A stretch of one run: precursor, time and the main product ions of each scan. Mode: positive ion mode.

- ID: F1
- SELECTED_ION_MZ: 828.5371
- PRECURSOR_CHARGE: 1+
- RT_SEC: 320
mz	rel_int
556.8810	134
624.9171	214
643.4560	399
645.4870	272
672.3671	256
673.5701	198
674.7850	142
683.6220	591
685.5480	1000
692.6721	361
693.0800	177
725.5880	1000
760.7640	340
782.7661	222
$$$$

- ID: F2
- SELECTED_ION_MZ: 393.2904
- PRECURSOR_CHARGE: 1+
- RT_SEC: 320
mz	rel_int
71.0380	328
89.0060	535
91.0401	206
122.8690	315
133.1230	357
148.9611	496
150.0330	345
151.0380	791
152.0320	193
163.0141	147
167.9560	171
195.0240	1000
258.1160	176
377.3430	416
$$$$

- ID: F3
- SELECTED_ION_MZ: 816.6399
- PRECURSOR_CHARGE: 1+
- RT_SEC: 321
mz	rel_int
309.0720	38
385.4500	53
547.4191	65
612.7450	51
680.8591	104
746.1700	41
748.8130	48
770.7900	56
782.6740	140
793.1330	51
798.9050	52
799.2321	40
799.6351	1000
800.0931	74
$$$$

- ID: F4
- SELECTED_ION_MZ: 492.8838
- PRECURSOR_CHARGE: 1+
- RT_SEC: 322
mz	rel_int
89.0680	71
91.0880	109
102.0610	55
183.0860	51
220.9330	283
229.2040	45
278.9260	69
288.8870	1000
289.7420	38
342.7880	37
356.9270	84
419.3380	39
425.2440	41
447.2941	40
$$$$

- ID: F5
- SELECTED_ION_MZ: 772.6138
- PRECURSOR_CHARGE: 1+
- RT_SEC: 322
mz	rel_int
87.0120	405
89.1160	837
133.0840	865
174.8600	403
177.1440	232
341.3420	674
381.4720	560
382.2170	262
385.2660	702
528.8540	435
589.5521	729
713.4790	1000
755.4120	996
755.7680	506
$$$$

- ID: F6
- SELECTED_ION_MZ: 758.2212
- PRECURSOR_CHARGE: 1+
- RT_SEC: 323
mz	rel_int
248.9110	245
265.0091	122
267.1251	95
281.0600	1000
324.9531	140
340.7790	178
341.1110	170
355.0090	241
415.1990	195
429.1270	505
503.1880	662
622.0190	94
690.8680	86
711.8100	81
$$$$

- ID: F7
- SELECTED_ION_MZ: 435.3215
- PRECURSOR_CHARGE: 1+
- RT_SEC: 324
mz	rel_int
71.0330	156
93.9450	13
149.1010	1000
166.8710	96
167.2060	110
255.0040	16
278.2081	36
278.8420	13
288.9100	14
322.9271	59
390.6650	27
391.2681	70
392.2260	12
419.4330	57
$$$$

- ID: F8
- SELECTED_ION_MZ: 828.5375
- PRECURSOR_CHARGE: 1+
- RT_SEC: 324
mz	rel_int
184.0531	1000
420.1300	59
430.7460	125
488.8580	128
501.1850	54
535.2690	129
556.7540	158
561.1440	78
574.6340	71
623.6450	96
645.4850	71
684.5600	58
712.3821	251
775.1600	69
$$$$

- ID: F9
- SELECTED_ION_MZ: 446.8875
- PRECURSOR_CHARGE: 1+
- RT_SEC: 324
mz	rel_int
71.0180	68
87.0401	52
105.1170	63
106.9770	174
175.0430	118
225.2680	62
242.8690	1000
289.0470	104
311.1440	84
316.3170	130
318.2340	76
360.9831	159
362.0961	50
378.8480	48
$$$$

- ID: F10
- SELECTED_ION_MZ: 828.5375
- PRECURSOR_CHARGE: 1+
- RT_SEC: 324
mz	rel_int
556.8351	196
561.3260	122
624.8280	208
643.4490	130
645.4260	308
674.4620	135
683.5210	1000
684.5430	147
685.6160	546
692.7720	247
725.5161	459
760.7541	437
782.5910	288
805.4901	171
$$$$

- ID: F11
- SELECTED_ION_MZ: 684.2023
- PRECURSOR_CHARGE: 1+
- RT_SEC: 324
mz	rel_int
90.9830	139
190.9000	113
269.2891	114
281.0350	122
285.0410	99
340.9891	252
355.0990	733
358.3210	137
359.0710	443
392.2730	138
410.9130	96
429.1240	1000
430.0060	94
616.7760	96
$$$$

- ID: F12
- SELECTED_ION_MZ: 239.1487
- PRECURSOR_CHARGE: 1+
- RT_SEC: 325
mz	rel_int
69.0080	97
89.0751	1000
90.9540	179
101.0770	70
121.0520	70
133.0250	338
150.9020	49
169.1990	112
195.0271	74
196.9190	163
$$$$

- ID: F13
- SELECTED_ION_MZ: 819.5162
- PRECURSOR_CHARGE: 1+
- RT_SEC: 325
mz	rel_int
293.0770	104
306.8690	84
313.1330	48
343.9310	142
419.1430	97
429.2000	1000
486.8140	81
507.6060	77
570.9290	78
612.2810	77
683.3710	66
772.8760	42
784.9100	103
802.6640	123
$$$$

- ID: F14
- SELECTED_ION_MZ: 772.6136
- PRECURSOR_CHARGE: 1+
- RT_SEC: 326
mz	rel_int
89.1010	1000
117.1070	177
125.1220	89
130.9741	143
133.1660	675
147.0070	118
283.3430	117
309.3480	103
316.7030	91
385.4540	101
503.1460	153
589.4291	203
755.6270	440
756.9080	93
$$$$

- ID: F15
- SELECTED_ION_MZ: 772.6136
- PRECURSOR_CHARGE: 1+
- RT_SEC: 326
mz	rel_int
265.0940	24
385.4471	87
503.2980	125
589.4530	253
623.5700	24
636.8531	52
667.5890	42
704.9440	25
711.4590	27
713.4750	518
714.2911	29
755.6110	1000
756.0580	49
756.3980	42
$$$$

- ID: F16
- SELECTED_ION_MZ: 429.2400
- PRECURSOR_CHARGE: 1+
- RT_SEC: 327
mz	rel_int
196.8690	592
233.2260	316
251.0340	369
292.9450	345
315.2870	206
331.8000	351
338.3970	642
366.3130	1000
370.9060	735
384.1090	450
393.2370	289
394.1591	677
411.3180	623
$$$$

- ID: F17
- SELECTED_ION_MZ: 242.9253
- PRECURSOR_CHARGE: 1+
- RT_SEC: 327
mz	rel_int
107.0400	1000
111.0150	265
114.9940	129
121.0230	113
141.8910	136
156.0680	126
156.8620	194
180.0840	164
182.8320	368
186.2040	231
218.1340	179
225.1730	231
226.0630	126
$$$$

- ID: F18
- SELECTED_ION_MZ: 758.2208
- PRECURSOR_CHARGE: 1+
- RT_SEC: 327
mz	rel_int
249.0070	171
250.8400	67
265.0170	168
281.0850	1000
340.9700	316
355.0380	160
415.0221	244
429.0030	499
498.8060	144
503.0480	551
621.7640	143
689.7170	141
690.6290	195
711.8730	67
$$$$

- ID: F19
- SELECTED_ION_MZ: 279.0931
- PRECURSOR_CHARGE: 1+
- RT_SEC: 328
mz	rel_int
71.0090	53
87.0070	70
105.0140	78
148.9630	859
150.8660	58
175.0940	94
179.0660	62
195.0920	291
201.0601	284
219.0880	320
222.9540	742
232.8891	54
251.0750	1000
255.9330	66
$$$$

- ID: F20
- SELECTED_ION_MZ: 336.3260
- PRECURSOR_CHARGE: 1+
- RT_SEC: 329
mz	rel_int
81.0520	168
89.1210	375
90.9660	154
95.0830	167
109.0570	135
123.1320	89
125.0620	140
133.0810	212
137.1151	178
151.0350	1000
199.0720	104
219.0680	116
301.2070	159
319.2640	364
$$$$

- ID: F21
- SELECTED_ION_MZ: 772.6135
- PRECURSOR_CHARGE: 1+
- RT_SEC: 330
mz	rel_int
89.1040	475
133.0590	1000
175.0130	183
177.0310	180
254.7190	240
355.1950	463
385.4250	348
442.4190	250
589.2940	440
623.6360	154
646.4710	177
674.9410	154
713.4950	536
755.6761	628
$$$$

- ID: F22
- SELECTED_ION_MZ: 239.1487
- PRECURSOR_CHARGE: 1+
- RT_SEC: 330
mz	rel_int
58.9610	48
88.9920	1000
109.0550	45
119.0830	56
133.0580	612
134.0060	75
161.8410	66
163.0410	69
168.9330	60
179.0550	61
180.8740	241
211.2570	53
$$$$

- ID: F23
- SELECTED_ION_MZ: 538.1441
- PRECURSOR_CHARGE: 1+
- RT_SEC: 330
mz	rel_int
147.0924	12
147.0990	16
147.1056	32
147.1131	23
147.1195	12
207.0327	12
223.0636	1000
281.0512	274
283.0306	11
297.0826	98
299.0618	161
350.2889	10
394.8231	10
503.1090	52
$$$$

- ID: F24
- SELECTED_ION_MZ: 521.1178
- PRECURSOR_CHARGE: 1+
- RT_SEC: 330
mz	rel_int
223.0632	1000
225.0426	703
227.0215	96
251.8457	79
281.0508	472
299.0615	623
452.7041	75
$$$$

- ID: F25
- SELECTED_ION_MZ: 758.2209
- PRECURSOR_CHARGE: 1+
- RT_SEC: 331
mz	rel_int
148.8450	333
184.1170	169
226.9301	699
281.0000	575
299.1210	846
344.7530	174
414.8980	596
451.4350	173
503.0750	1000
563.1641	183
581.1730	175
627.5010	178
650.4330	193
680.3500	170
$$$$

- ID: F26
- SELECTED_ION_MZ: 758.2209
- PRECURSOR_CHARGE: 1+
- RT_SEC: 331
mz	rel_int
248.9690	180
265.0130	94
280.9900	1000
341.0261	418
355.0240	94
415.0630	319
429.0901	358
503.1280	741
621.9340	82
689.8100	106
690.7151	198
712.1540	92
712.6570	72
741.2950	131
$$$$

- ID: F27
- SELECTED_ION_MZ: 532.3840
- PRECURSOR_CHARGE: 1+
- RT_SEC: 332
mz	rel_int
88.9990	786
133.0351	1000
165.0760	381
226.7630	226
275.1580	227
277.2520	402
321.1671	249
328.9000	278
334.2680	277
403.1930	434
490.4241	244
515.0570	406
515.5960	668
516.4910	348
$$$$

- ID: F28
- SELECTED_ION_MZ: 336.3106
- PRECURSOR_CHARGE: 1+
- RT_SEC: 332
mz	rel_int
81.0660	270
82.9980	70
89.0791	329
111.0351	100
142.1320	67
151.0450	1000
158.8531	176
164.8520	85
259.2210	60
295.1721	77
319.3000	104
$$$$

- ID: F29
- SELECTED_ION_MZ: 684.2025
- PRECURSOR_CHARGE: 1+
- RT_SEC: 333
mz	rel_int
340.9991	431
355.0020	152
415.2780	40
429.0970	1000
429.8161	43
547.8701	57
548.8311	54
615.6891	56
616.5510	92
632.3240	36
637.6310	57
667.5140	194
675.5240	31
676.3230	33
$$$$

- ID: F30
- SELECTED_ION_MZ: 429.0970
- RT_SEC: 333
mz	rel_int
72.9631	1000
90.9480	75
147.1200	287
148.9590	939
207.0970	56
324.9790	461
341.0451	677
341.7260	68
359.0611	247
359.8120	79
$$$$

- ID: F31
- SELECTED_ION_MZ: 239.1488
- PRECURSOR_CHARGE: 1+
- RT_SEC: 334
mz	rel_int
57.0650	93
59.0200	176
71.9740	122
88.0440	89
89.0480	1000
118.0480	127
118.9430	308
133.0640	595
151.1741	97
160.9450	191
179.1570	244
186.0840	151
195.1900	140
202.9130	189
$$$$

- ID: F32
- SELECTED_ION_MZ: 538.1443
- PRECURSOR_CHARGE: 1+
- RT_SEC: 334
mz	rel_int
103.0095	23
147.0952	27
147.1013	34
147.1078	67
147.1145	47
151.2001	24
223.0636	1000
281.0511	233
297.0825	124
299.0618	193
390.0656	24
421.4356	25
503.1082	40
510.2516	25
$$$$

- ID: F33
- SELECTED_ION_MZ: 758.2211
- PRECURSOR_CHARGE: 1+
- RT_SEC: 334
mz	rel_int
221.0980	55
248.9240	87
264.9901	135
281.0390	1000
299.0290	99
340.9510	177
355.2080	108
415.0511	199
429.0520	268
503.1700	521
621.6100	95
689.6791	133
690.3290	128
690.9010	59
$$$$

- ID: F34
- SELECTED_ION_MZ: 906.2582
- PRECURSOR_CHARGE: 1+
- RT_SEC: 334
mz	rel_int
221.0590	329
239.1430	69
299.1260	103
340.9171	252
355.0421	1000
359.0880	193
398.0550	91
419.2360	115
428.8080	273
429.2550	505
430.1980	71
604.6370	88
608.7480	73
628.6070	72
$$$$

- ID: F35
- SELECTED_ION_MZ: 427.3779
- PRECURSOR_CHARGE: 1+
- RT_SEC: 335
mz	rel_int
85.0821	751
110.9170	1000
129.0210	881
147.1240	852
204.9240	555
220.8730	985
222.9180	277
238.0940	458
247.8760	659
269.2131	583
290.9880	392
409.4711	726
409.9470	392
$$$$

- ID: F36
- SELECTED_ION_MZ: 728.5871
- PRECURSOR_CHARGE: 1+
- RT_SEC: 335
mz	rel_int
84.9570	220
87.1030	118
89.0901	1000
133.0620	983
177.1330	489
267.1270	129
320.9800	189
341.3110	141
424.7880	93
456.8400	184
532.2560	120
602.7210	135
658.4640	166
711.4921	833
$$$$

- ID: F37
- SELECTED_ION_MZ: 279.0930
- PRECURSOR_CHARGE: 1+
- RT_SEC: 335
mz	rel_int
57.0390	124
80.9010	324
148.9840	1000
164.9931	555
177.9280	100
179.0640	76
195.1330	243
201.0570	84
204.8870	94
205.2010	77
210.9200	124
219.0961	86
223.0891	376
251.0210	924
$$$$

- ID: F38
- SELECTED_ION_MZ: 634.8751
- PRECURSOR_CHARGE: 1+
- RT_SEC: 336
mz	rel_int
88.9510	41
133.1660	33
158.8300	35
227.0330	1000
288.9040	59
295.0800	221
304.9290	53
363.0260	149
395.3190	74
430.0730	66
498.8130	91
499.1260	32
588.8120	40
618.4160	51
$$$$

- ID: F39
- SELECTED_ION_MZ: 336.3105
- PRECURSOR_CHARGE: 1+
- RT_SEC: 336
mz	rel_int
80.9531	86
89.0680	241
111.1490	57
133.0940	169
151.1800	1000
248.9090	70
266.7110	95
277.7661	57
290.0600	50
$$$$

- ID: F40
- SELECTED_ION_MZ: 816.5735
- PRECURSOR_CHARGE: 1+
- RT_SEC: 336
mz	rel_int
325.2110	37
544.8960	88
657.2310	34
680.6830	61
747.9510	91
770.4720	30
770.7990	68
782.6340	551
783.1280	37
788.7420	31
793.2570	64
798.6580	1000
799.4790	114
799.8130	62
$$$$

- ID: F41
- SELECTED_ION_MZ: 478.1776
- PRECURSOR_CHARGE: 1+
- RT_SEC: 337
mz	rel_int
73.0560	71
221.0310	182
223.0040	415
239.1780	129
281.0201	330
284.7730	87
285.1561	107
297.1010	454
299.0590	446
303.0311	50
339.1941	54
355.1380	1000
371.1310	739
373.2530	67
$$$$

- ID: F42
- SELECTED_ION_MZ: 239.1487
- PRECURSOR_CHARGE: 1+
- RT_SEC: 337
mz	rel_int
89.0450	1000
105.0310	56
133.0410	78
149.0090	71
175.1290	45
179.0870	48
221.0910	215
$$$$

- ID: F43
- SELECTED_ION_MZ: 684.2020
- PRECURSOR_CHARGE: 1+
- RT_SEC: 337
mz	rel_int
148.9080	179
174.9030	107
221.0601	143
225.2151	495
298.9490	221
341.1150	498
355.0521	869
358.8220	499
359.1671	284
429.0911	1000
429.9310	123
440.2820	104
515.7640	112
684.2010	268
$$$$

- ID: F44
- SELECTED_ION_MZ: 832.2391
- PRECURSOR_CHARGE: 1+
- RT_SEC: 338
mz	rel_int
221.1130	162
281.0970	111
289.1050	96
298.9760	191
340.7550	131
341.1421	145
355.0861	1000
358.8450	98
429.2090	113
463.1180	98
489.2660	128
510.9190	126
577.3260	135
608.9770	101
$$$$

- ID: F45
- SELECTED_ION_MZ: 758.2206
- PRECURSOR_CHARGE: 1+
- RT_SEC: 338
mz	rel_int
90.9651	174
149.0130	1000
184.0181	256
220.9651	508
238.9930	186
281.0070	688
298.9640	492
340.9000	713
359.1711	572
414.9940	484
415.3590	186
429.0821	997
503.1541	783
573.5370	180
$$$$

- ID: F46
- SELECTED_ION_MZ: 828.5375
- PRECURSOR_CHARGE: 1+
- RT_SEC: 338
mz	rel_int
90.9990	48
184.0501	1000
217.2600	52
304.6700	75
350.8420	58
450.3150	37
614.3850	61
631.4750	116
643.4390	62
685.5030	115
$$$$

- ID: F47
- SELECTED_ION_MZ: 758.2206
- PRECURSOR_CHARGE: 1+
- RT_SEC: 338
mz	rel_int
264.9790	276
266.9020	151
281.0341	1000
324.9430	142
326.9460	125
341.0270	475
355.0970	231
414.9651	127
429.0670	631
429.4211	110
503.0920	811
621.7640	152
689.8800	185
690.5880	189
$$$$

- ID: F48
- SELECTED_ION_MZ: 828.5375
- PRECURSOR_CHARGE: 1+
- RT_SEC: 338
mz	rel_int
488.9610	272
624.8160	636
643.4280	893
645.5610	1000
671.5490	529
672.2890	308
672.6220	544
673.5610	261
685.4940	799
685.8650	224
692.8660	742
760.7460	539
782.3880	438
782.7480	322
$$$$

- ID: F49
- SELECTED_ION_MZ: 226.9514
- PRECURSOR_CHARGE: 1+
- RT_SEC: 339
mz	rel_int
56.9841	19
85.0410	123
90.9560	1000
95.0510	14
102.9280	11
126.0641	107
143.0590	18
144.0560	18
158.8911	91
162.9510	21
180.9190	12
185.0921	13
209.1010	24
210.1170	15
$$$$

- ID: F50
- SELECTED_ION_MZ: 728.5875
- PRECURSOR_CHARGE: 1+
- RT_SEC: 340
mz	rel_int
89.1090	696
97.0921	239
133.1570	1000
134.9540	133
148.0820	439
161.1250	204
183.1190	165
388.6930	303
389.1430	422
574.1650	252
682.4290	327
688.0301	244
711.7701	397
713.2220	385
$$$$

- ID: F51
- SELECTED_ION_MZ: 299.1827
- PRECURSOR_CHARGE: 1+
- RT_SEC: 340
mz	rel_int
186.8770	107
226.9710	100
235.9720	106
239.0760	136
253.9350	81
280.9910	102
283.1801	1000
$$$$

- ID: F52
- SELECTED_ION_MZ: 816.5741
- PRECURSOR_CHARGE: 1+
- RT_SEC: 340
mz	rel_int
613.0230	40
640.9900	31
655.7250	34
668.5701	29
680.7990	125
748.8440	134
770.4481	55
770.8531	70
780.6021	88
781.4210	42
782.6000	530
796.6550	45
798.5930	1000
799.6950	104
$$$$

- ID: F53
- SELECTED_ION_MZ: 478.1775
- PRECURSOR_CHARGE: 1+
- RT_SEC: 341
mz	rel_int
73.0420	54
91.0650	20
221.1080	218
223.0331	317
225.0420	47
239.1210	76
281.0710	287
281.6900	18
285.0360	177
297.0521	435
299.0031	391
355.0601	1000
371.0960	787
371.7231	37
$$$$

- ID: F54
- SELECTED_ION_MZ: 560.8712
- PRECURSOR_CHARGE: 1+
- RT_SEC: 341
mz	rel_int
91.0540	28
221.0401	171
227.2050	41
288.9580	1000
289.3200	16
311.0050	18
356.7290	144
357.2581	68
362.9190	23
387.2580	26
424.7010	50
425.1710	67
492.9510	38
519.3110	49
$$$$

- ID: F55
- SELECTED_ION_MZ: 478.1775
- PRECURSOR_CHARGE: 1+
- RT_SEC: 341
mz	rel_int
147.1091	16
221.0844	51
223.0636	165
239.0949	112
281.0515	36
285.0099	10
297.0824	416
299.0617	120
355.0699	444
371.1012	1000
373.0804	20
$$$$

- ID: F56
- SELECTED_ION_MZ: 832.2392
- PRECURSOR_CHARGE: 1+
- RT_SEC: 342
mz	rel_int
165.2070	135
221.1841	161
225.0300	234
239.1060	96
281.1780	235
285.1651	173
288.8200	218
355.0490	1000
358.8000	155
359.2400	102
372.8331	88
429.0701	145
489.6820	125
576.9060	103
$$$$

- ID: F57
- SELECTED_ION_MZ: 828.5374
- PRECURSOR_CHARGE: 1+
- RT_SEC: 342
mz	rel_int
488.7591	512
561.1821	509
624.5200	358
630.4040	262
643.4700	1000
645.4730	793
671.3620	268
673.3871	445
674.4601	531
685.4561	513
692.7841	759
714.5651	333
760.6320	952
760.9590	515
$$$$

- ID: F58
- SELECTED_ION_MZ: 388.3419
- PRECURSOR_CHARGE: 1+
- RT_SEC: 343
mz	rel_int
71.0220	143
89.0090	245
100.9591	109
111.1080	519
129.1300	1000
133.1230	528
147.0850	659
158.8210	66
165.1021	98
177.0640	94
221.2610	47
223.1160	46
259.1150	248
371.2730	628
$$$$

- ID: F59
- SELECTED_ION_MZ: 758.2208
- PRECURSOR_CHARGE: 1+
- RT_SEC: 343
mz	rel_int
248.9690	160
264.8950	97
281.0461	1000
326.8860	119
341.0430	405
354.7550	101
414.9950	84
415.3910	74
429.1290	369
498.9630	67
503.0431	382
621.8380	102
689.7410	110
711.7970	98
$$$$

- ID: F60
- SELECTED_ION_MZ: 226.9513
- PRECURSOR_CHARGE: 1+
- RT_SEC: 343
mz	rel_int
84.9900	118
90.9140	1000
123.1570	14
124.8610	11
125.9880	81
143.8840	33
144.9070	44
158.9281	104
$$$$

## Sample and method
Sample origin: Komagataella phaffii
Instrument: Orbitrap ID-X
Preparation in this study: Reverse phase Acquity HSS T3 column (2.1x150 mm, 1.8 um), ACN/water and IPA/ACN with ammonium formate and formic acid, 23 min gradient; Orbitrap ID-X, positive mode, MSn with ion trap MS3.
Sample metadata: material: yeast cells; method: reverse phase, positive mode, MSn (MS3) on Orbitrap ID-X
Data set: Komagataella phaffii lipids RP IDX
Tags: yeast, RP, lipids
